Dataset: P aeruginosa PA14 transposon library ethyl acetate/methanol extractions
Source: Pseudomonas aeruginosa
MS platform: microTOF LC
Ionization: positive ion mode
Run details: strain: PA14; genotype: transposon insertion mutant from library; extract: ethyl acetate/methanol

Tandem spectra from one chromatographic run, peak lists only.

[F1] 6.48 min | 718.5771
208.081  12%
239.232  21%
265.249  23%
282.283  6%
339.311  9%
342.300  9%
385.793  13%
439.203  10%
455.283  8%
495.259  6%
551.312  10%
577.525  100%
578.526  27%
579.530  5%
663.490  8%
715.494  8%

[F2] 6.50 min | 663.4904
327.084  8%
383.143  34%
384.143  6%
439.202  52%
440.207  12%
495.267  100%
496.273  26%
497.273  4%
551.329  70%
552.330  24%
553.327  5%
607.393  20%
608.398  10%

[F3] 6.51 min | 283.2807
69.074  12%
92.052  8%
93.070  18%
97.092  9%
105.075  11%
106.063  8%
111.083  13%
119.088  8%
120.057  13%
123.088  11%
133.067  10%
135.112  21%
143.086  9%
146.106  9%
149.025  11%
149.127  10%
154.062  10%
161.086  8%
164.093  9%
181.079  13%
182.074  10%
183.072  35%
186.062  23%
201.088  8%
226.099  100%
227.109  14%
228.240  12%
254.166  10%

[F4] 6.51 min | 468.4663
84.081  7%
95.085  5%
102.090  13%
123.114  4%
173.097  6%
233.197  5%
244.186  5%
310.302  4%
311.297  49%
312.299  4%
314.102  3%
328.323  11%
329.324  7%
354.314  6%
368.233  4%
368.357  100%
369.361  33%
370.364  6%
379.832  4%
394.385  5%
396.368  5%
412.391  6%
413.373  7%
458.389  7%

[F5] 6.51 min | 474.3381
147.125  5%
172.109  4%
195.060  4%
250.065  27%
253.131  5%
277.183  4%
286.028  4%
306.133  19%
307.133  4%
362.191  100%
363.188  14%
401.281  5%
418.253  10%
419.277  3%
455.460  5%
471.094  4%
471.369  4%

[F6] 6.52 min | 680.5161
168.019  9%
284.284  5%
327.083  5%
328.087  9%
330.192  8%
383.132  19%
439.197  55%
440.195  18%
467.123  7%
471.777  7%
495.266  100%
495.889  12%
496.266  20%
497.281  7%
497.822  6%
551.323  88%
552.331  30%
607.391  50%
608.407  28%
609.395  8%
620.645  15%
630.209  8%
663.463  25%
664.466  11%

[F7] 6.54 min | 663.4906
147.118  4%
251.048  4%
307.108  6%
327.078  11%
363.167  3%
383.140  33%
384.142  7%
439.202  46%
440.206  14%
495.266  100%
496.271  31%
497.278  7%
551.327  87%
552.331  25%
553.335  6%
607.388  35%
608.394  12%

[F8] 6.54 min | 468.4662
83.964  6%
172.125  5%
184.161  6%
215.182  6%
256.061  7%
267.255  4%
311.297  63%
312.300  5%
316.111  9%
328.316  9%
329.358  7%
368.357  100%
369.352  21%
370.354  9%
387.309  5%
394.365  8%
412.375  5%
418.285  4%
426.288  4%
466.420  5%

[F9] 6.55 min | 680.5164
165.132  8%
168.011  9%
238.256  6%
308.094  7%
353.150  8%
372.255  9%
383.136  19%
384.165  6%
397.206  7%
399.279  9%
436.228  6%
439.201  89%
440.202  12%
493.776  7%
495.261  100%
495.477  7%
496.269  23%
551.328  85%
552.331  31%
553.343  14%
607.384  61%
608.401  25%
609.421  4%
663.445  18%
664.448  6%
665.461  14%
677.497  7%
678.476  8%

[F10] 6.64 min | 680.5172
148.124  7%
307.111  8%
308.117  8%
347.806  6%
383.151  14%
384.151  7%
397.334  11%
439.199  53%
440.206  27%
495.266  91%
496.272  34%
523.487  6%
551.327  100%
552.328  21%
553.332  6%
565.238  6%
607.398  52%
607.733  4%
608.394  31%
609.406  8%
626.408  6%
663.455  22%
664.464  11%
665.492  5%
666.495  6%
677.443  8%

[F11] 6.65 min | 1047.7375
149.134  3%
381.064  4%
382.312  5%
383.198  4%
383.328  3%
384.319  4%
385.235  66%
386.237  9%
386.401  4%
387.266  7%
399.714  4%
497.211  3%
685.236  4%
685.435  100%
686.443  62%
687.443  8%
688.436  5%
704.422  4%
705.421  4%

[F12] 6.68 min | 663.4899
307.114  3%
327.079  9%
383.141  35%
384.150  4%
439.205  55%
440.209  12%
441.212  4%
495.270  100%
496.272  28%
497.281  6%
551.331  64%
552.333  20%
553.338  6%
607.393  32%
608.399  10%
609.404  4%

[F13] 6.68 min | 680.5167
251.067  5%
301.917  6%
312.293  4%
327.073  5%
328.088  4%
351.262  5%
364.148  5%
383.149  24%
439.209  76%
440.204  18%
486.792  4%
495.268  62%
496.267  23%
497.273  8%
551.332  100%
552.327  27%
552.850  4%
553.330  6%
607.392  88%
608.384  23%
609.454  3%
610.407  5%
663.466  18%
664.451  8%
665.454  3%
677.450  5%

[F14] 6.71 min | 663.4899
327.080  10%
383.143  24%
384.142  5%
439.205  60%
440.207  17%
495.266  100%
496.269  23%
497.271  6%
551.328  79%
552.331  29%
607.390  22%
608.395  7%

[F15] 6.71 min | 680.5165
251.051  6%
307.100  8%
314.121  5%
327.098  4%
363.163  14%
367.280  6%
383.134  34%
384.146  7%
420.245  9%
439.084  7%
439.202  64%
440.206  18%
492.518  5%
495.264  75%
495.401  6%
496.266  33%
519.194  5%
541.475  6%
551.331  100%
552.322  27%
553.345  7%
592.378  5%
607.394  95%
608.400  27%
609.400  12%
663.453  21%
664.438  7%
678.396  5%

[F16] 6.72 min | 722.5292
181.087  6%
266.268  5%
383.136  5%
390.382  7%
439.209  29%
440.206  17%
492.660  4%
495.267  35%
496.266  19%
497.279  4%
551.324  39%
552.331  8%
553.345  4%
577.511  5%
578.506  4%
579.557  5%
607.395  16%
608.404  10%
609.413  5%
663.463  10%
664.430  7%
685.435  100%
686.431  22%
703.408  5%
720.492  3%

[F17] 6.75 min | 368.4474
95.086  84%
175.107  100%
247.174  65%
267.142  65%

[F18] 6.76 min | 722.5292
383.136  5%
439.209  18%
494.242  4%
495.270  26%
496.269  13%
523.298  4%
534.261  4%
551.322  13%
552.329  14%
590.053  6%
607.394  24%
608.397  6%
609.402  4%
663.457  14%
664.454  5%
685.437  100%
686.441  12%

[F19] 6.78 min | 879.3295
116.056  10%
128.144  7%
172.118  39%
175.977  3%
212.091  4%
214.154  4%
215.118  5%
215.193  4%
216.125  6%
217.108  21%
218.111  12%
219.176  4%
286.036  5%
471.105  100%
472.106  18%
473.105  43%
474.101  11%
557.567  5%
617.903  4%

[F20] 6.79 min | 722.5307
384.131  3%
439.202  13%
491.741  3%
495.261  25%
496.147  4%
496.268  14%
497.272  6%
497.681  4%
551.326  32%
552.331  10%
607.389  21%
608.388  6%
633.431  3%
643.788  5%
663.451  6%
664.457  7%
685.435  100%
686.443  13%

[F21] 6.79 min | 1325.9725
495.268  3%
551.330  10%
552.333  3%
607.394  33%
608.396  12%
663.459  100%
664.461  37%
665.460  6%

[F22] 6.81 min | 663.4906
307.110  3%
327.078  8%
383.142  30%
384.145  8%
439.204  55%
440.211  16%
495.267  100%
496.269  22%
497.273  6%
551.331  58%
552.333  22%
553.337  3%
607.393  28%
608.394  9%

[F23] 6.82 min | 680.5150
312.136  7%
350.200  11%
363.171  6%
383.151  23%
384.152  9%
439.206  79%
440.207  25%
441.210  5%
442.098  5%
495.272  100%
496.264  33%
497.264  11%
551.328  68%
552.032  7%
552.333  17%
553.333  27%
607.389  78%
608.391  24%
609.400  10%
648.421  6%
663.448  18%
664.461  12%

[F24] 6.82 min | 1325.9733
551.329  11%
552.332  4%
607.394  32%
608.395  10%
663.458  100%
664.459  36%
665.463  5%

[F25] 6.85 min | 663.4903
327.078  10%
383.142  26%
384.149  6%
439.203  55%
440.207  15%
495.267  100%
496.271  23%
551.330  69%
552.334  17%
553.332  4%
607.391  22%
608.392  9%
609.401  3%

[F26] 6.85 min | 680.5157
251.046  13%
307.100  9%
357.199  9%
363.187  11%
383.138  11%
384.148  8%
439.211  72%
440.200  35%
441.196  11%
464.153  9%
495.267  80%
496.270  37%
497.263  5%
551.319  79%
552.337  32%
553.339  8%
607.391  100%
608.395  23%
609.386  10%
663.462  49%
664.580  9%
665.469  8%

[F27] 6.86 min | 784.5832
122.098  100%
123.099  10%
124.092  16%
125.090  10%
229.147  4%
330.239  4%
440.193  4%
495.268  4%
496.275  4%
551.322  4%
558.755  6%
607.384  7%
664.292  4%
685.436  4%

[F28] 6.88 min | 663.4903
327.079  7%
383.140  23%
384.143  8%
439.203  49%
440.202  9%
495.267  100%
496.269  20%
497.272  4%
551.328  70%
552.333  20%
553.336  5%
607.391  34%
608.396  9%

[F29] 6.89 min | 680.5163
189.168  6%
351.727  8%
383.135  32%
384.129  8%
398.210  6%
424.317  4%
439.209  52%
440.204  31%
457.216  5%
495.019  4%
495.262  100%
496.265  25%
497.297  6%
551.330  91%
552.331  22%
607.392  80%
608.389  33%
636.529  4%
663.448  10%
664.457  12%
665.461  5%

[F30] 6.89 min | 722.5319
327.086  3%
383.142  8%
392.293  3%
400.401  4%
439.195  37%
440.208  9%
441.201  3%
495.263  54%
496.270  12%
497.273  6%
551.329  42%
552.330  18%
601.064  4%
607.387  36%
608.393  11%
609.398  5%
663.458  25%
664.470  9%
685.437  100%
686.440  9%
704.810  4%
